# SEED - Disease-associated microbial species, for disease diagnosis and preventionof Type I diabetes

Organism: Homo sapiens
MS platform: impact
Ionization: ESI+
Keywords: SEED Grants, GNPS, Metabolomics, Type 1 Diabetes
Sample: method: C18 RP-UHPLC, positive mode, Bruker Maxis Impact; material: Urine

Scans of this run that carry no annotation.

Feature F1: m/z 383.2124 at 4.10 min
381.231 = 100
381.200 = 52
383.211 = 31
123.044 = 20
381.280 = 17
363.222 = 15
301.102 = 13
167.073 = 12
283.089 = 9
365.202 = 8

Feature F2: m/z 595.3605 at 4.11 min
470.274 = 100
595.360 = 85
344.179 = 58
345.187 = 58
343.172 = 32
471.278 = 32
593.345 = 19
346.191 = 12
468.258 = 10
469.265 = 9

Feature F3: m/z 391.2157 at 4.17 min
389.259 = 100
391.218 = 35
389.205 = 16
217.087 = 9
235.099 = 6
247.092 = 6
223.148 = 5
373.208 = 5
389.170 = 4
375.230 = 4

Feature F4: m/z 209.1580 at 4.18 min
105.036 = 100
149.064 = 61
95.050 = 22
174.989 = 19
77.040 = 18
203.100 = 12
201.083 = 9
105.073 = 9
175.066 = 8
115.009 = 8

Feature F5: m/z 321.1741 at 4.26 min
321.174 = 100
306.213 = 100
203.073 = 27
319.207 = 25
319.160 = 23
195.129 = 18
138.061 = 16
278.214 = 15
277.194 = 13
194.121 = 12

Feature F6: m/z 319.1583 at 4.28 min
203.073 = 100
319.158 = 44
149.064 = 25
261.130 = 24
245.085 = 18
217.087 = 16
317.146 = 14
317.182 = 13
204.071 = 11
105.036 = 10

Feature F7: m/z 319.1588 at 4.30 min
203.072 = 100
245.085 = 27
319.163 = 22
149.064 = 19
261.123 = 12
149.099 = 11
204.077 = 10
95.088 = 10
317.142 = 10
105.037 = 8

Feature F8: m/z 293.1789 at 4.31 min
277.234 = 100
293.180 = 28
125.063 = 24
215.030 = 16
291.172 = 15
163.116 = 14
278.236 = 13
209.123 = 11
197.016 = 11
291.221 = 10

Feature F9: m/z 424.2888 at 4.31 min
114.069 = 100
293.217 = 82
421.230 = 41
422.231 = 28
209.083 = 26
421.261 = 20
211.138 = 19
424.292 = 18
311.227 = 17
155.110 = 15

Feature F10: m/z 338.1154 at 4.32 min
336.194 = 100
335.190 = 40
338.115 = 6
167.074 = 5
290.219 = 4
319.245 = 3
321.260 = 2
193.102 = 2
215.028 = 2
289.101 = 2

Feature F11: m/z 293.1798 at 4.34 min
277.235 = 100
293.179 = 31
125.063 = 19
215.027 = 16
197.017 = 9
249.237 = 9
209.122 = 9
273.107 = 8
163.115 = 8
278.240 = 8

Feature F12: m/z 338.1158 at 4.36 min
336.194 = 100
335.191 = 43
291.117 = 20
273.110 = 18
167.076 = 12
255.097 = 12
338.115 = 11
215.031 = 6
321.262 = 4
165.144 = 4

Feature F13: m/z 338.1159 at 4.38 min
336.194 = 100
291.119 = 57
335.190 = 44
273.108 = 42
338.117 = 39
255.096 = 33
167.074 = 16
292.120 = 11
197.020 = 9
245.076 = 9

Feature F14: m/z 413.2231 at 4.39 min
413.223 = 100
411.209 = 15
411.245 = 13
410.296 = 8
411.289 = 8
410.271 = 7
206.160 = 6
149.100 = 5
291.123 = 5
245.076 = 5

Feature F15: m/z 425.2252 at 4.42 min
423.243 = 100
425.225 = 85
293.218 = 73
114.069 = 68
423.214 = 64
422.269 = 31
351.223 = 27
211.138 = 21
367.188 = 19
275.210 = 18

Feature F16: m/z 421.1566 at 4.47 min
421.157 = 100
419.251 = 32
269.182 = 7
149.136 = 3
107.088 = 3
369.200 = 2
418.236 = 2
277.224 = 2
229.151 = 2
173.121 = 2

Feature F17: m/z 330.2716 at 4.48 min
158.158 = 100
149.063 = 67
105.036 = 29
215.026 = 11
156.178 = 8
159.160 = 6
81.072 = 5
125.099 = 5
121.106 = 5
109.103 = 4

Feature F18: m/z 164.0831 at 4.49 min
105.038 = 100
95.052 = 30
77.041 = 19
106.040 = 9

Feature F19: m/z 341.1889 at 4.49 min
105.036 = 100
163.079 = 57
149.015 = 47
215.027 = 35
287.125 = 33
293.230 = 30
269.114 = 22
131.005 = 22
109.104 = 21
197.018 = 20

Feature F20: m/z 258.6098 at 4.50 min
215.028 = 100
105.036 = 99
197.017 = 71
179.007 = 43
163.080 = 28
160.996 = 19
216.032 = 10
106.039 = 9
211.033 = 6
198.021 = 6

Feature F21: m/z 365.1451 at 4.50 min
215.028 = 100
197.017 = 61
258.109 = 47
313.104 = 36
179.006 = 36
365.148 = 34
105.036 = 25
363.222 = 25
295.093 = 21
363.185 = 19

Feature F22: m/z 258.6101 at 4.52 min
215.029 = 100
105.036 = 91
197.018 = 72
179.007 = 41
163.080 = 23
160.996 = 21
106.040 = 9
216.032 = 8
233.040 = 7
198.021 = 7

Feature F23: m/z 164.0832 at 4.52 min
105.037 = 100
95.051 = 29
77.041 = 19
106.041 = 9
96.055 = 3

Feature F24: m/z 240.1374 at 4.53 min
105.036 = 100
163.080 = 22
106.040 = 10
95.052 = 6
164.084 = 4
77.041 = 3

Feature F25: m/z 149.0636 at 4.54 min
105.037 = 100
95.052 = 33
77.042 = 22
149.065 = 19
106.041 = 5

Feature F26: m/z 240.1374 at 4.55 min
105.036 = 100
163.080 = 22
106.040 = 10
95.051 = 6
77.041 = 4
164.083 = 4

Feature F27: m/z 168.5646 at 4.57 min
105.038 = 100
95.052 = 29
112.993 = 24
77.041 = 20
131.006 = 18
133.021 = 18
115.009 = 17
149.017 = 16
84.962 = 16
151.030 = 12

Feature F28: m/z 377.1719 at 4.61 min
258.109 = 100
215.029 = 69
295.093 = 54
197.018 = 44
313.104 = 29
105.036 = 28
179.007 = 27
197.089 = 26
206.094 = 12
209.075 = 12

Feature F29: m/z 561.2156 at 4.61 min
323.089 = 100
341.100 = 76
313.104 = 53
295.093 = 44
215.029 = 33
197.018 = 19
324.093 = 16
342.104 = 14
179.007 = 10
261.116 = 8

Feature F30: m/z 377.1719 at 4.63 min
258.109 = 100
215.029 = 74
295.093 = 59
197.018 = 47
313.104 = 30
105.036 = 30
179.006 = 27
197.089 = 24
206.094 = 13
209.074 = 13

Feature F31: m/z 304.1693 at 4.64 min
215.029 = 100
287.125 = 77
197.017 = 67
269.113 = 61
179.006 = 36
105.037 = 30
231.097 = 24
247.093 = 21
251.102 = 17
295.095 = 15

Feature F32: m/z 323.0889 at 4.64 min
215.028 = 100
197.018 = 68
179.007 = 37
160.996 = 16
295.092 = 10
216.032 = 10
233.039 = 7
198.022 = 5
313.105 = 5
321.177 = 3

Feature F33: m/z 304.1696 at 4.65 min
215.029 = 100
287.125 = 72
197.018 = 61
269.114 = 52
179.006 = 35
105.036 = 31
231.097 = 28
247.093 = 17
191.064 = 15
213.086 = 15

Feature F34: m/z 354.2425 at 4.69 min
354.242 = 100
352.227 = 78
289.234 = 44
307.246 = 40
351.214 = 25
215.023 = 24
287.126 = 23
247.091 = 22
269.113 = 20
245.074 = 17

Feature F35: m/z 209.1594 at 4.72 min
105.036 = 100
149.064 = 42
174.990 = 23
95.052 = 12
184.972 = 11
133.105 = 8
105.074 = 8
77.041 = 7
84.961 = 6
156.980 = 5

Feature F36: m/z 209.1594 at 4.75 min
105.036 = 100
149.064 = 42
174.991 = 18
193.081 = 15
95.052 = 13
169.079 = 10
156.979 = 8
93.073 = 6
84.960 = 6
77.041 = 6

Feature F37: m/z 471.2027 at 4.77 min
263.087 = 100
471.202 = 86
245.077 = 85
301.103 = 82
261.117 = 79
319.115 = 37
227.065 = 33
233.085 = 23
283.093 = 16
262.120 = 14

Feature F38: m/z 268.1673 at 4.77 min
268.168 = 100
249.153 = 77
245.077 = 59
248.206 = 36
189.046 = 26
197.019 = 26
250.158 = 25
263.093 = 24
247.092 = 21
105.037 = 21

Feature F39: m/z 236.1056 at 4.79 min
227.066 = 100
189.048 = 60
105.035 = 56
171.037 = 47
209.055 = 23
207.060 = 22
201.049 = 22
183.038 = 20
215.028 = 14
153.026 = 12

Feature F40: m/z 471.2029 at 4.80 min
263.087 = 100
245.077 = 91
471.202 = 81
261.117 = 77
301.104 = 76
319.115 = 31
227.065 = 28
233.084 = 19
302.107 = 13
264.090 = 13

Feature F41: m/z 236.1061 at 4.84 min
227.066 = 100
189.049 = 66
171.038 = 46
209.055 = 39
105.037 = 32
153.027 = 30
201.050 = 24
207.060 = 19
183.038 = 14
149.016 = 13

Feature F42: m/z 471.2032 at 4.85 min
471.203 = 100
263.088 = 88
245.077 = 81
301.105 = 78
319.116 = 33
227.066 = 25
261.117 = 23
302.107 = 15
283.093 = 13
264.092 = 10

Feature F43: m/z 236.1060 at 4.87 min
227.066 = 100
189.049 = 62
171.038 = 47
105.037 = 34
209.055 = 33
201.050 = 25
207.060 = 21
153.027 = 18
193.044 = 13
149.017 = 13

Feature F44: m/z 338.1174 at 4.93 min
338.119 = 100
336.195 = 85
150.131 = 58
105.036 = 49
336.259 = 49
285.110 = 39
247.097 = 35
215.030 = 34
318.253 = 32
289.146 = 27

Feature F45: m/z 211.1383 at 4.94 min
105.037 = 100
149.063 = 57
95.051 = 16
81.072 = 8
106.040 = 7
105.071 = 6
145.023 = 6
93.070 = 5
131.089 = 5
77.041 = 5

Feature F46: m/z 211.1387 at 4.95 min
105.037 = 100
149.064 = 45
95.051 = 18
77.040 = 10
91.057 = 7
105.072 = 7
106.042 = 7
83.053 = 6
81.072 = 5
95.088 = 5

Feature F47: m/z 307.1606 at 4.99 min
307.160 = 100
235.090 = 92
305.179 = 58
217.082 = 51
291.255 = 41
247.091 = 29
199.070 = 27
133.104 = 26
105.035 = 25
245.075 = 24

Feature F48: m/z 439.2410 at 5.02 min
439.243 = 100
436.288 = 59
437.296 = 47
437.265 = 42
437.348 = 14
233.083 = 12
263.085 = 9
247.092 = 8
105.037 = 7
345.194 = 7

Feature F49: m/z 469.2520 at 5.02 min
261.117 = 100
469.252 = 72
467.240 = 55
233.086 = 24
466.266 = 14
262.119 = 11
281.142 = 8
225.116 = 7
387.212 = 7
211.101 = 6

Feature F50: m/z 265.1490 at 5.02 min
249.153 = 100
265.148 = 58
215.029 = 52
245.078 = 47
189.051 = 35
235.095 = 30
263.084 = 29
183.042 = 28
227.065 = 27
93.074 = 26

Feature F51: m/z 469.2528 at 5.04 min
469.253 = 100
261.118 = 85
467.242 = 30
467.270 = 28
233.084 = 23
262.121 = 15
466.261 = 13
281.144 = 12
467.312 = 12
267.130 = 10

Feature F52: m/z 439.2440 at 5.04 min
436.287 = 100
439.243 = 58
437.301 = 43
437.267 = 43
233.085 = 12
141.071 = 9
261.117 = 9
249.156 = 7
245.075 = 7
255.178 = 7

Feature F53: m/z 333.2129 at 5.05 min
149.064 = 100
333.213 = 45
105.036 = 32
150.067 = 16
331.200 = 11
217.081 = 11
193.127 = 10
247.091 = 8
215.030 = 8
165.057 = 7

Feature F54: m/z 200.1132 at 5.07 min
109.055 = 100
200.112 = 33
176.986 = 23
108.048 = 19
174.986 = 13
107.077 = 10
106.068 = 10
194.996 = 6
185.087 = 5
156.975 = 4

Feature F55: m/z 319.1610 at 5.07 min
319.160 = 100
197.119 = 25
215.028 = 12
261.118 = 12
317.182 = 10
197.019 = 9
105.037 = 9
305.263 = 7
149.062 = 6
263.086 = 6

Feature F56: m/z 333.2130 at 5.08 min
149.065 = 100
105.037 = 37
333.214 = 36
165.060 = 35
121.031 = 25
150.067 = 17
331.195 = 12
193.125 = 8
215.028 = 8
331.254 = 6

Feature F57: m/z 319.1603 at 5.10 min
319.161 = 100
305.268 = 27
215.029 = 27
261.119 = 16
155.114 = 15
197.121 = 15
149.066 = 13
317.179 = 13
197.022 = 12
95.089 = 12

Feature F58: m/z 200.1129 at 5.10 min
109.055 = 100
200.113 = 35
176.986 = 26
108.048 = 22
106.068 = 18
174.990 = 17
107.075 = 12
158.976 = 10
194.997 = 7
110.059 = 6

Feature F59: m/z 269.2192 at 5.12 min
267.165 = 100
249.155 = 23
237.109 = 16
197.018 = 8
215.030 = 7
93.073 = 7
105.038 = 7
107.088 = 6
149.064 = 6
119.089 = 5

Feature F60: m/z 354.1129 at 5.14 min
352.229 = 100
354.113 = 89
215.028 = 53
107.090 = 36
351.224 = 35
197.019 = 32
245.078 = 28
179.008 = 27
263.086 = 26
161.135 = 24

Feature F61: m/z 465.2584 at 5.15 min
465.259 = 100
463.280 = 29
463.241 = 25
149.063 = 10
233.087 = 7
249.115 = 6
462.311 = 6
125.100 = 4
355.271 = 4
261.117 = 4

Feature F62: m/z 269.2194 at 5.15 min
267.164 = 100
237.109 = 29
249.152 = 27
105.037 = 11
215.028 = 8
219.098 = 8
95.088 = 7
248.128 = 7
107.088 = 7
179.010 = 7

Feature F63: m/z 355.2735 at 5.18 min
355.276 = 100
133.105 = 33
145.106 = 33
119.089 = 31
353.111 = 27
213.171 = 25
107.088 = 25
159.122 = 24
105.073 = 22
199.154 = 21

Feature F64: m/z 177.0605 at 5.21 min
149.028 = 100
121.034 = 39
150.030 = 12
174.984 = 7
105.073 = 5
65.041 = 4
93.035 = 4

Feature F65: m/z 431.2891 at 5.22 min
431.289 = 100
429.294 = 8
125.100 = 6
227.135 = 6
245.148 = 5
429.243 = 5
245.080 = 4
355.271 = 4
335.193 = 3
263.089 = 3

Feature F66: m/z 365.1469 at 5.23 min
365.148 = 100
363.226 = 37
243.063 = 21
363.258 = 15
269.039 = 15
251.135 = 14
105.036 = 14
107.088 = 13
227.063 = 13
263.091 = 12

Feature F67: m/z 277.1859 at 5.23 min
277.186 = 100
234.958 = 17
275.290 = 7
252.968 = 7
245.075 = 5
79.057 = 5
275.174 = 5
135.122 = 4
107.089 = 4
117.075 = 4

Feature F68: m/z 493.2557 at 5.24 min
493.256 = 100
491.311 = 26
491.274 = 20
249.118 = 11
305.147 = 6
125.100 = 6
490.323 = 5
233.084 = 5
301.108 = 4
245.074 = 4

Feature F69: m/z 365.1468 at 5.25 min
365.147 = 100
363.224 = 30
245.076 = 13
363.192 = 13
263.086 = 12
247.096 = 8
105.073 = 7
107.089 = 7
160.083 = 6
215.032 = 6

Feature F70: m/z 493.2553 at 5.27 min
493.255 = 100
491.309 = 11
249.119 = 3
227.135 = 2
263.087 = 2
125.100 = 2
289.102 = 2
490.279 = 2
413.271 = 1
245.146 = 1

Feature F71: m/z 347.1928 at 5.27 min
347.192 = 100
345.214 = 57
215.028 = 22
345.178 = 21
245.078 = 18
263.089 = 17
91.058 = 16
125.100 = 15
261.115 = 13
133.106 = 13

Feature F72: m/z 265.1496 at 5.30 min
249.155 = 100
135.085 = 82
265.149 = 58
145.105 = 38
179.009 = 28
217.081 = 27
197.017 = 26
105.073 = 25
257.113 = 25
107.089 = 24

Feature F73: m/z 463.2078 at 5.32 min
463.208 = 100
347.122 = 18
461.299 = 13
461.266 = 13
233.084 = 5
261.119 = 4
348.124 = 4
460.303 = 2
460.258 = 2
227.136 = 2

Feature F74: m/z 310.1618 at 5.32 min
162.073 = 100
147.049 = 95
235.082 = 88
137.064 = 61
207.088 = 52
133.069 = 47
161.065 = 41
107.053 = 41
130.045 = 28
131.053 = 27

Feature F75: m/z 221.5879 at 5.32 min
149.029 = 100
176.986 = 19
164.037 = 14
215.030 = 14
185.053 = 9
150.037 = 9
175.031 = 8
77.042 = 8
189.047 = 6
121.032 = 6

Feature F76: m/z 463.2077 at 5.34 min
463.208 = 100
347.122 = 23
461.267 = 11
461.300 = 11
233.086 = 6
348.127 = 4
261.116 = 3
460.292 = 3
460.346 = 3
243.092 = 3

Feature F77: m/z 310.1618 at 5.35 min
147.049 = 100
235.083 = 95
162.073 = 84
137.064 = 60
133.069 = 45
207.087 = 39
107.052 = 37
161.064 = 29
267.111 = 25
179.090 = 25

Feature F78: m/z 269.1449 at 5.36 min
267.165 = 100
269.145 = 24
249.154 = 23
219.062 = 16
201.050 = 12
215.032 = 11
237.075 = 10
105.038 = 9
128.990 = 8
197.019 = 8

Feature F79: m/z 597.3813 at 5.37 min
180.108 = 100
181.111 = 13
597.378 = 11
595.362 = 7
305.194 = 6
303.180 = 5
304.183 = 2
353.243 = 2
379.222 = 2
371.225 = 2

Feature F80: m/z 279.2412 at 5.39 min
277.187 = 100
95.089 = 32
81.073 = 23
105.074 = 16
224.131 = 16
121.104 = 14
79.057 = 14
119.088 = 12
107.089 = 12
93.073 = 11

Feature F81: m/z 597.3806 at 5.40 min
180.108 = 100
597.379 = 22
181.111 = 12
595.363 = 10
305.195 = 7
371.221 = 5
353.210 = 4
423.211 = 4
349.210 = 3
409.196 = 3

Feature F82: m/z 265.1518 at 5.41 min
249.154 = 100
219.061 = 83
237.074 = 64
201.050 = 55
265.151 = 52
215.028 = 43
147.003 = 37
149.055 = 36
167.067 = 32
207.059 = 25

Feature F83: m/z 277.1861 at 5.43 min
277.186 = 100
234.959 = 13
95.089 = 11
224.131 = 10
81.073 = 9
93.072 = 6
109.105 = 6
135.122 = 5
105.039 = 5
215.125 = 4

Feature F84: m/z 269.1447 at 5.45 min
267.166 = 100
249.155 = 21
209.124 = 9
215.028 = 6
109.104 = 6
149.066 = 5
105.035 = 5
107.088 = 5
145.106 = 5
179.005 = 4

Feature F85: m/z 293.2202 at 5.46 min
224.209 = 100
225.210 = 20
215.030 = 19
154.128 = 12
95.089 = 11
151.118 = 10
107.088 = 10
197.019 = 9
93.073 = 9
234.230 = 8

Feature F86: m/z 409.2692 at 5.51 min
409.269 = 100
407.254 = 25
353.213 = 10
385.200 = 9
367.189 = 6
371.218 = 5
407.343 = 5
81.070 = 4
351.197 = 4
406.239 = 4

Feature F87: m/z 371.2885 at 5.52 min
371.288 = 100
369.273 = 11
149.063 = 8
353.212 = 7
335.201 = 6
263.090 = 5
95.089 = 5
133.106 = 4
369.194 = 4
353.282 = 3

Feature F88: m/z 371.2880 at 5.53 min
371.288 = 100
369.272 = 10
149.065 = 9
353.212 = 9
263.088 = 7
245.079 = 7
369.208 = 5
135.123 = 5
357.290 = 4
121.105 = 4

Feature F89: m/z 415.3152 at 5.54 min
415.315 = 100
413.303 = 11
353.213 = 6
371.223 = 5
263.089 = 4
217.090 = 4
245.078 = 3
413.262 = 3
335.199 = 3
119.089 = 3

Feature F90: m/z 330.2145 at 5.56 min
330.214 = 100
149.065 = 32
105.037 = 11
81.072 = 6
245.076 = 6
119.089 = 5
109.105 = 5
107.088 = 4
93.073 = 4
247.095 = 4

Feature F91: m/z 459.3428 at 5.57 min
459.343 = 100
457.327 = 10
457.272 = 4
233.084 = 2
456.288 = 1
261.117 = 1
263.090 = 1
397.274 = 1
245.078 = 1
379.256 = 1

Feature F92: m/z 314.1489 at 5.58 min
149.064 = 100
105.037 = 44
245.078 = 24
263.091 = 16
231.061 = 15
150.068 = 13
227.067 = 12
189.049 = 7
249.074 = 7
125.100 = 6

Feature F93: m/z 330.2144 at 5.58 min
330.215 = 100
149.065 = 33
105.038 = 10
107.090 = 4
245.081 = 4
247.094 = 3
95.089 = 3
105.073 = 3
215.030 = 3
217.127 = 3

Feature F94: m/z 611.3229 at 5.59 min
611.322 = 100
423.212 = 18
437.229 = 10
211.101 = 6
424.213 = 5
609.341 = 5
227.136 = 4
337.115 = 3
197.083 = 2
213.118 = 2

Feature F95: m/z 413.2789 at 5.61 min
413.281 = 100
353.212 = 6
335.201 = 4
371.225 = 4
411.283 = 3
411.239 = 3
245.078 = 2
263.090 = 2
369.203 = 2
107.090 = 2

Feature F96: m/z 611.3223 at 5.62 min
611.323 = 100
423.213 = 21
437.228 = 11
211.099 = 6
227.136 = 5
424.216 = 5
609.344 = 5
337.116 = 3
438.232 = 3
197.086 = 3

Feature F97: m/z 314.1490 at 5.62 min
149.065 = 100
105.037 = 46
245.078 = 32
263.089 = 18
227.066 = 16
231.063 = 15
249.071 = 12
213.051 = 12
150.068 = 11
83.088 = 6

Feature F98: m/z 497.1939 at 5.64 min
497.194 = 100
381.106 = 24
233.086 = 23
261.118 = 9
382.111 = 6
495.310 = 4
234.090 = 3
277.079 = 3
129.055 = 1
262.121 = 1

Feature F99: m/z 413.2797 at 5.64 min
413.281 = 100
371.221 = 3
411.250 = 3
353.212 = 3
245.076 = 2
247.093 = 2
107.089 = 1
369.209 = 1
125.101 = 1
335.205 = 1

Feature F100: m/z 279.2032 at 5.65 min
279.203 = 100
224.133 = 52
215.127 = 28
251.123 = 28
233.140 = 26
107.089 = 22
93.073 = 21
109.104 = 21
81.072 = 19
277.186 = 18

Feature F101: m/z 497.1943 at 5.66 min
497.194 = 100
381.107 = 24
233.087 = 24
277.077 = 9
261.119 = 7
382.110 = 5
129.056 = 4
234.091 = 4
495.307 = 3
375.153 = 3

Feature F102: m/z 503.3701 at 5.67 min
503.372 = 100
501.352 = 21
501.301 = 11
261.119 = 7
399.167 = 3
267.166 = 3
317.183 = 3
262.123 = 2
417.182 = 2
345.213 = 2

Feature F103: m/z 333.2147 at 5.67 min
149.065 = 100
333.218 = 40
105.037 = 29
331.198 = 16
217.082 = 12
95.088 = 10
245.079 = 10
263.089 = 8
123.045 = 8
259.134 = 8

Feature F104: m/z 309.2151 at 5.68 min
245.079 = 100
263.088 = 56
227.067 = 49
189.051 = 21
171.038 = 19
307.198 = 19
217.083 = 18
209.055 = 17
309.216 = 16
107.088 = 15

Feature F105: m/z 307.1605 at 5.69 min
245.078 = 100
263.087 = 63
227.067 = 39
189.051 = 32
217.082 = 19
209.057 = 18
199.071 = 17
125.100 = 13
171.039 = 13
97.104 = 11

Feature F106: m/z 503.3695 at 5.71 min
503.371 = 100
501.354 = 25
501.302 = 14
317.182 = 10
261.119 = 5
267.167 = 4
345.214 = 3
262.118 = 2
399.161 = 2
318.189 = 2

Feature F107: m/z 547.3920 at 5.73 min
547.392 = 100
545.369 = 38
337.116 = 26
233.088 = 6
338.120 = 5
261.119 = 5
431.295 = 2
544.353 = 2
429.275 = 2
335.196 = 2

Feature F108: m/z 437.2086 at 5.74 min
437.208 = 100
435.287 = 22
303.132 = 3
371.225 = 2
434.273 = 2
245.079 = 1
353.212 = 1
119.091 = 1
233.081 = 1
263.091 = 1

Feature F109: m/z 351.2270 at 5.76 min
351.226 = 100
245.078 = 23
349.209 = 22
349.247 = 22
263.090 = 20
259.130 = 14
227.066 = 12
335.203 = 10
121.104 = 10
333.220 = 8

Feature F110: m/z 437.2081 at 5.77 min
437.208 = 100
435.287 = 19
303.130 = 2
369.207 = 2
371.221 = 2
434.272 = 2
353.210 = 2
263.086 = 2
351.195 = 1
125.100 = 1

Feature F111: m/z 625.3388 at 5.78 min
625.339 = 100
622.048 = 70
437.229 = 27
623.052 = 17
540.022 = 9
211.102 = 7
438.232 = 7
227.136 = 6
558.034 = 4
478.005 = 3

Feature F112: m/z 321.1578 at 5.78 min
245.079 = 100
227.067 = 63
263.089 = 59
189.050 = 21
171.038 = 19
209.057 = 14
215.032 = 11
319.198 = 11
246.082 = 11
125.101 = 10

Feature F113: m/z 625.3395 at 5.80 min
625.340 = 100
622.049 = 51
437.230 = 30
623.051 = 13
211.101 = 9
540.024 = 8
438.232 = 7
227.136 = 7
415.247 = 3
189.118 = 2

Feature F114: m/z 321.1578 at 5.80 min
245.078 = 100
263.090 = 50
227.068 = 44
209.058 = 13
189.048 = 12
125.100 = 11
97.105 = 11
246.081 = 10
171.036 = 8
107.088 = 7

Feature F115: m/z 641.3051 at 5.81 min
641.306 = 100
453.195 = 71
227.136 = 66
471.206 = 38
263.090 = 25
454.199 = 20
301.107 = 15
245.078 = 14
337.116 = 12
415.179 = 11

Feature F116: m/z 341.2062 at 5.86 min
341.207 = 100
163.081 = 64
105.037 = 49
317.175 = 13
133.106 = 11
247.093 = 11
95.089 = 10
285.143 = 10
259.176 = 10
339.312 = 9

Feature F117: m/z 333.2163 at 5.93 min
149.065 = 100
105.037 = 40
331.202 = 29
215.031 = 13
333.214 = 12
150.069 = 11
197.020 = 7
247.096 = 6
179.008 = 5
285.074 = 4

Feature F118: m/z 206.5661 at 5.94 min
105.039 = 100
197.020 = 96
179.009 = 54
160.998 = 20
77.042 = 19
95.053 = 17
106.041 = 8
117.006 = 6
184.011 = 6
202.023 = 5
